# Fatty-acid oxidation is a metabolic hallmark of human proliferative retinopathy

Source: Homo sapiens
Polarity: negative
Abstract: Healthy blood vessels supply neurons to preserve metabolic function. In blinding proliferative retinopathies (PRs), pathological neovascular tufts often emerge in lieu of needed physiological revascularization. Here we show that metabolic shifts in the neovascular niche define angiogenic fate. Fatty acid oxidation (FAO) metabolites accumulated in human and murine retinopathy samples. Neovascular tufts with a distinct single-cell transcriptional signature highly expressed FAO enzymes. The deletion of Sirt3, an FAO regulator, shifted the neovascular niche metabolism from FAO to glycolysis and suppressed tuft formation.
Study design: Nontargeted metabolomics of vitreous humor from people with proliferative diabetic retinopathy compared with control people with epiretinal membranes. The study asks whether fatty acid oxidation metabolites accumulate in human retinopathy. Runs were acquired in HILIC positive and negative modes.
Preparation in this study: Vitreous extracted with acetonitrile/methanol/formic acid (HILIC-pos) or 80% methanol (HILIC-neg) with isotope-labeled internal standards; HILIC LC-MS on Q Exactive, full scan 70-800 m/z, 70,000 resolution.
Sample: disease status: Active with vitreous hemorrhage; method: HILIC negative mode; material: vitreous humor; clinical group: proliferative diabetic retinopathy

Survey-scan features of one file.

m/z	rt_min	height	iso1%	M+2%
142.020	8.67	2.9e5	-	-
173.962	8.67	1.4e5	-	-
175.037	8.67	1.3e5	-	-
96.970	8.67	6.8e5	6	-
89.024	8.68	1.5e6	-	-
194.979	8.70	1.3e5	-	-
214.079	8.72	1.3e5	-	-
89.024	8.73	1.5e6	-	-
105.019	8.74	6.4e5	6	-
119.017	8.74	3.7e5	-	-
108.996	8.74	7.8e5	-	-
172.951	8.74	4.0e5	-	-
313.042	8.74	2.5e5	-	-
175.035	8.74	1.4e5	-	-
177.040	8.75	6.5e5	-	-
172.952	8.76	3.9e5	-	-
89.024	8.82	1.4e6	6	-
307.048	8.83	4.1e5	-	-
108.996	8.83	7.1e5	-	-
173.962	8.83	1.3e5	-	-
175.051	8.83	1.3e5	-	-
89.024	8.84	1.4e6	-	-
116.072	8.85	1.7e5	-	-
307.550	8.85	1.4e5	-	-
115.004	8.88	3.7e5	-	-
117.929	8.93	2.7e5	-	-
172.951	8.93	3.9e5	-	-
121.030	8.93	2.4e5	-	-
195.906	8.93	4.5e5	-	-
192.911	8.93	1.9e5	-	-
115.004	8.95	3.5e5	-	-
156.991	8.95	2.2e5	-	-
196.903	8.95	1.9e5	-	-
114.934	8.95	1.4e5	-	-
158.939	8.95	1.3e5	-	-
105.019	8.96	6.5e5	-	-
272.883	8.96	5.9e5	-	-
121.030	8.96	2.7e5	-	-
89.024	8.96	1.4e6	5	-
273.883	8.96	1.3e5	-	-
89.024	8.98	1.4e6	-	-
71.014	8.98	1.4e5	-	-
172.951	8.99	3.6e5	-	-
173.962	8.99	1.4e5	-	-
95.980	9.00	5.2e5	-	-
108.996	9.00	7.2e5	-	-
233.978	9.00	2.0e5	-	-
135.030	9.00	1.7e5	-	-
418.105	9.01	3.6e5	-	-
175.035	9.02	1.4e5	-	-
108.996	9.02	7.3e5	-	-
172.951	9.02	3.8e5	-	-
212.066	9.02	2.9e5	-	-
156.999	9.02	1.4e5	-	-
89.024	9.03	1.4e6	-	-
172.964	9.03	3.6e5	-	-
142.020	9.03	2.9e5	-	-
142.020	9.07	2.7e5	-	-
172.952	9.09	2.7e5	-	-
177.040	9.10	6.4e5	-	-
352.038	9.10	1.5e5	-	-
89.024	9.11	1.4e6	-	-
172.951	9.11	3.6e5	-	-
95.980	9.11	5.2e5	-	-
142.020	9.11	2.5e5	-	-
214.969	9.11	2.1e5	-	-
172.950	9.13	3.6e5	-	-
173.962	9.13	1.4e5	-	-
71.014	9.14	1.3e5	-	-
142.020	9.16	2.7e5	-	-
172.966	9.17	4.0e5	-	-
89.024	9.18	1.4e6	-	-
168.963	9.18	2.2e5	-	-
212.067	9.19	2.8e5	-	-
172.950	9.20	3.9e5	-	-
135.030	9.20	1.7e5	-	-
142.020	9.21	2.6e5	-	-
133.014	9.21	1.7e5	-	-
103.004	9.23	1.8e5	-	-
89.024	9.23	1.4e6	-	-
119.017	9.25	3.4e5	-	-
108.996	9.26	6.6e5	-	-
115.004	9.27	3.6e5	-	-
312.987	9.27	1.8e5	-	-
142.020	9.28	2.3e5	-	-
234.929	9.28	1.9e5	-	-
132.996	9.28	1.8e5	-	-
156.991	9.28	1.6e5	-	-
105.019	9.28	5.5e5	-	-
116.929	9.29	7.7e5	-	-
119.017	9.30	3.5e5	-	-
311.902	9.30	3.7e5	-	-
401.078	9.31	1.2e6	25	4
95.980	9.31	5.7e5	-	-
345.014	9.31	1.8e5	-	-
172.968	9.31	1.9e5	-	-
294.943	9.31	1.7e5	-	-
143.743	9.31	1.3e5	-	-
234.976	9.33	1.8e5	-	-
89.024	9.33	1.4e6	-	-
234.922	9.33	9.9e5	-	-
293.891	9.33	4.8e5	-	-
119.017	9.36	3.4e5	-	-
286.912	9.37	1.6e5	-	-
292.946	9.37	1.4e6	-	-
89.024	9.37	1.3e6	-	-
142.020	9.37	2.5e5	-	-
293.945	9.37	2.4e5	-	-
173.961	9.37	1.7e5	-	-
73.029	9.38	1.3e5	-	-
172.951	9.39	4.0e5	-	-
330.998	9.39	4.3e5	-	-
172.951	9.40	4.0e5	-	-
312.899	9.42	2.6e5	21	-
352.858	9.43	1.4e5	-	-
156.944	9.44	6.1e5	-	-
370.869	9.44	5.6e5	-	-
172.951	9.44	3.7e5	-	-
77.970	9.46	1.5e5	-	-
371.869	9.46	1.7e5	-	-
108.996	9.47	5.5e5	-	-
175.025	9.47	2.8e5	-	-
173.962	9.47	1.3e5	-	-
172.952	9.48	3.3e5	-	-
129.019	9.48	5.9e5	-	-
89.024	9.49	1.3e6	-	-
172.951	9.49	3.7e5	-	-
212.065	9.49	3.0e5	-	-
87.009	9.49	1.1e6	-	-
205.035	9.49	8.3e5	9	-
313.931	9.49	2.5e5	-	-
175.954	9.49	2.3e5	-	-
85.029	9.50	5.0e5	-	-
191.012	9.51	1.1e6	-	-
112.012	9.51	8.4e5	-	-
85.029	9.51	1.1e6	-	-
115.004	9.52	3.8e5	-	-
172.969	9.52	1.4e5	-	-
191.010	9.53	1.4e6	-	-
191.004	9.53	3.1e5	-	-
191.006	9.53	7.1e5	-	-
111.014	9.53	1.9e5	-	-
112.012	9.54	1.6e6	-	-
131.035	9.54	1.7e5	-	-
168.999	9.55	1.9e5	-	-
174.993	9.55	2.1e5	-	-
147.030	9.56	9.0e5	-	-
154.999	9.56	6.1e5	-	-
213.002	9.56	3.5e5	-	-
142.020	9.56	2.6e5	-	-
214.082	9.56	2.2e5	-	-
288.988	9.57	2.8e5	-	-
273.010	9.57	1.9e5	-	-
212.065	9.57	2.6e5	-	-
214.082	9.57	1.5e5	-	-
294.994	9.58	2.8e5	-	-
88.012	9.58	1.9e5	-	-
154.999	9.58	5.1e5	-	-
130.999	9.58	5.1e5	-	-
130.023	9.59	2.6e5	-	-
113.013	9.59	2.2e5	-	-
213.074	9.59	1.8e5	-	-
191.032	9.60	1.0e6	-	-
191.105	9.60	2.5e5	-	-
212.084	9.61	2.7e5	-	-
191.006	9.62	2.9e5	-	-
172.950	9.63	3.1e5	-	-
212.064	9.63	3.4e5	-	-
172.950	9.64	4.4e5	-	-
212.065	9.66	3.5e5	-	-
95.980	9.66	5.2e5	-	-
142.020	9.67	2.3e5	-	-
89.024	9.68	1.3e6	-	-
176.043	9.68	7.4e5	-	-
105.019	9.68	4.7e5	-	-
117.019	9.68	3.7e5	-	-
272.883	9.68	1.8e5	-	-
89.024	9.69	1.3e6	-	-
95.980	9.71	5.3e5	-	-
116.929	9.71	5.2e5	-	-
105.019	9.71	4.7e5	-	-
117.019	9.72	3.8e5	-	-
157.124	9.73	1.9e5	-	-
172.951	9.74	3.9e5	-	-
89.024	9.75	1.4e6	-	-
129.019	9.75	6.3e5	-	-
173.961	9.75	1.8e5	-	-
117.019	9.75	3.7e5	-	-
173.009	9.77	1.5e6	-	-
105.019	9.77	4.9e5	-	-
116.929	9.77	5.5e5	-	-
177.040	9.77	5.1e5	-	-
172.951	9.78	4.1e5	-	-
85.029	9.78	8.5e5	-	-
172.952	9.78	4.1e5	-	-
89.024	9.78	1.3e6	-	-
285.047	9.78	7.7e5	-	-
187.973	9.79	1.6e5	-	-
212.086	9.79	2.7e5	-	-
176.047	9.80	1.0e6	16	-
